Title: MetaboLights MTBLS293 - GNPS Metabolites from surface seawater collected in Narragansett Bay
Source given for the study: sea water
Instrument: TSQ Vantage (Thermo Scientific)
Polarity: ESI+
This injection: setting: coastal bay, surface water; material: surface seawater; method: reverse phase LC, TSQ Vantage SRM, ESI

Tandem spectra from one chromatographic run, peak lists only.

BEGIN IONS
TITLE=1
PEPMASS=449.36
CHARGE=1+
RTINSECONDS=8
252.101 5
306.114 5
316.973 11
323.660 5
332.226 8
345.724 10
364.342 5
376.971 12
386.744 5
389.138 8
393.104 14
402.967 40
403.976 13
407.787 100
408.994 8
409.799 12
412.807 13
423.808 6
429.047 26
431.172 30
432.006 12
441.174 5
END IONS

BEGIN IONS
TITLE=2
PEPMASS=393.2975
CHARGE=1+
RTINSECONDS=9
145.034 11
169.162 11
263.922 11
273.896 13
281.222 19
282.281 10
284.224 17
304.158 10
310.695 10
335.002 11
348.111 34
349.053 18
350.943 15
351.713 8
353.034 47
354.044 42
366.006 35
370.155 18
373.244 56
376.012 100
376.706 13
385.868 14
END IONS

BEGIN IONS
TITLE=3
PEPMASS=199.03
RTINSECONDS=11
66.907 8
68.971 20
71.947 8
79.008 10
80.988 19
83.024 42
85.932 8
92.965 15
94.886 24
96.953 39
100.055 14
106.963 16
108.864 5
110.946 25
113.957 15
120.978 24
125.021 9
128.045 10
157.932 100
163.070 11
180.160 9
181.146 22
END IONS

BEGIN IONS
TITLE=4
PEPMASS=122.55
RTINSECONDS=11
75.993 16
79.045 11
81.023 29
82.008 18
87.984 7
94.932 62
101.930 100
103.998 39
110.147 55
END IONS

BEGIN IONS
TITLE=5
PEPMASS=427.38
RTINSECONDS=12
128.897 37
141.020 14
251.080 18
268.965 100
286.971 66
315.155 11
END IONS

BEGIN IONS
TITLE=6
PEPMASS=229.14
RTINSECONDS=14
111.058 5
128.935 20
141.164 6
146.851 30
151.135 8
186.807 13
187.810 34
193.198 7
211.061 100
END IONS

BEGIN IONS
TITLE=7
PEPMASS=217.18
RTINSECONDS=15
72.903 22
80.870 5
85.985 5
110.893 18
126.929 32
147.094 7
154.937 84
157.018 16
164.162 11
171.056 25
173.105 29
175.144 11
175.880 26
185.098 22
188.961 14
192.084 7
198.987 100
END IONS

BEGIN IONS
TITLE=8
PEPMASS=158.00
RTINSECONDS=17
101.955 9
116.850 100
140.012 4
END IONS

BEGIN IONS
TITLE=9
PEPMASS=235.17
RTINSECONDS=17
179.096 100
189.149 6
192.940 13
193.868 62
207.042 7
211.891 8
217.128 15
218.069 9
END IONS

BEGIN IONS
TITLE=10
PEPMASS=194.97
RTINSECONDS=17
88.949 5
134.985 12
153.877 100
166.070 7
167.213 7
176.989 13
END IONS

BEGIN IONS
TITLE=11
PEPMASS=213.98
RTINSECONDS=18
87.996 4
141.050 10
157.856 23
168.011 7
172.124 4
172.883 100
186.069 4
195.113 6
197.099 8
199.165 6
202.044 6
END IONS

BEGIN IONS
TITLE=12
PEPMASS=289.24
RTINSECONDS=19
145.080 8
195.222 5
205.088 5
221.122 7
229.239 9
231.250 5
242.891 17
246.834 7
247.855 100
265.876 9
268.155 4
271.086 30
END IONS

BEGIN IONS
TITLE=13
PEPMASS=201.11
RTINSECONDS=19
100.959 4
110.870 16
113.885 7
128.877 84
154.909 8
156.008 10
158.954 36
159.840 69
165.013 8
168.975 5
173.025 5
182.925 100
END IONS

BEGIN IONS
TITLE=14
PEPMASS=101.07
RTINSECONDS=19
57.036 13
57.947 4
58.920 66
70.984 12
72.068 8
73.950 47
79.996 41
82.892 100
83.967 23
END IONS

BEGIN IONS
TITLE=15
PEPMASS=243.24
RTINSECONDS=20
137.165 9
196.994 8
198.157 100
199.191 4
201.914 13
225.019 29
END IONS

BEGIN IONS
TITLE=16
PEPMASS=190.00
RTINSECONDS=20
72.100 5
131.962 4
143.995 12
144.983 14
146.871 12
148.150 15
148.930 100
161.999 15
170.989 6
171.937 37
172.860 40
END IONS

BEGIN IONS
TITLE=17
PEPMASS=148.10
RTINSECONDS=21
73.930 9
104.957 11
105.975 8
106.949 7
115.996 4
130.016 100
138.882 32
END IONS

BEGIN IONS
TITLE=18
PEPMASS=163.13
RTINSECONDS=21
72.950 13
88.935 30
90.980 25
101.021 20
105.090 5
106.975 100
116.980 6
119.906 6
120.898 87
121.870 87
134.843 9
139.825 15
145.057 27
END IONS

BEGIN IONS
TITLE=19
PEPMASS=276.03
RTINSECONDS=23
128.952 4
163.062 5
204.835 5
214.175 12
233.926 6
234.878 100
247.088 6
257.041 5
257.893 17
END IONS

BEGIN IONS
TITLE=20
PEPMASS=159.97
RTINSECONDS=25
75.008 11
97.958 38
99.992 8
108.974 14
114.035 5
115.029 4
115.952 30
117.896 11
128.125 7
139.086 36
142.019 100
142.968 28
END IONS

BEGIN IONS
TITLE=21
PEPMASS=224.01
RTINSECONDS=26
164.974 17
176.861 31
177.977 32
182.883 100
200.989 7
205.083 9
207.214 9
END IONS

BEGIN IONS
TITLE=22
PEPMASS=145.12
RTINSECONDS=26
72.903 38
98.919 7
99.999 5
103.862 42
117.031 5
122.146 5
126.935 100
127.994 11
END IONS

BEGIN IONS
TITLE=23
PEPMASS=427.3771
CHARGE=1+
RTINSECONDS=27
128.986 19
130.011 17
147.067 19
217.047 6
250.901 14
269.324 18
270.160 100
286.807 15
288.140 36
293.000 7
302.912 19
340.844 13
342.112 7
343.859 5
357.099 14
381.693 6
387.166 15
410.118 18
410.946 9
END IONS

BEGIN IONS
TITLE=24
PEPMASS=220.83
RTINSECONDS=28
164.992 10
169.197 5
175.010 17
177.186 6
178.964 23
192.907 4
202.098 6
203.021 100
205.134 4
END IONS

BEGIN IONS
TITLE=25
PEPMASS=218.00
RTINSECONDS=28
73.048 10
145.942 4
147.033 4
155.091 25
161.968 6
171.859 14
173.137 17
173.963 6
175.158 7
176.120 10
176.939 100
189.924 6
198.918 12
199.976 16
200.955 11
END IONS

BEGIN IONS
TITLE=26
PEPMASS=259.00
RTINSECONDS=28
164.917 11
200.871 6
203.107 7
213.014 15
216.910 25
217.878 100
229.005 21
238.114 4
241.020 27
244.051 5
250.310 6
END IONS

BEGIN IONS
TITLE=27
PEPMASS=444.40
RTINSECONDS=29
151.968 12
355.970 12
384.814 23
399.122 22
402.944 18
426.062 28
427.091 100
END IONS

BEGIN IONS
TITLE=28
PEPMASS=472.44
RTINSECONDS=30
269.165 12
301.789 18
311.221 86
315.167 5
336.079 40
336.984 66
375.783 7
424.861 8
427.308 100
428.122 15
430.714 32
447.752 23
453.889 62
END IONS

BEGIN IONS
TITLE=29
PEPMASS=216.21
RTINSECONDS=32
156.137 6
160.034 7
169.895 22
171.210 20
171.885 5
174.992 100
186.974 5
188.984 20
195.829 5
198.099 36
199.020 43
END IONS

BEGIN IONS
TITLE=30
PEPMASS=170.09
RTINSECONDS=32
82.958 11
91.968 7
96.993 5
97.896 23
111.027 8
112.015 14
124.051 20
126.132 17
127.030 17
127.998 11
129.085 16
142.186 23
143.104 17
151.916 100
153.010 45
END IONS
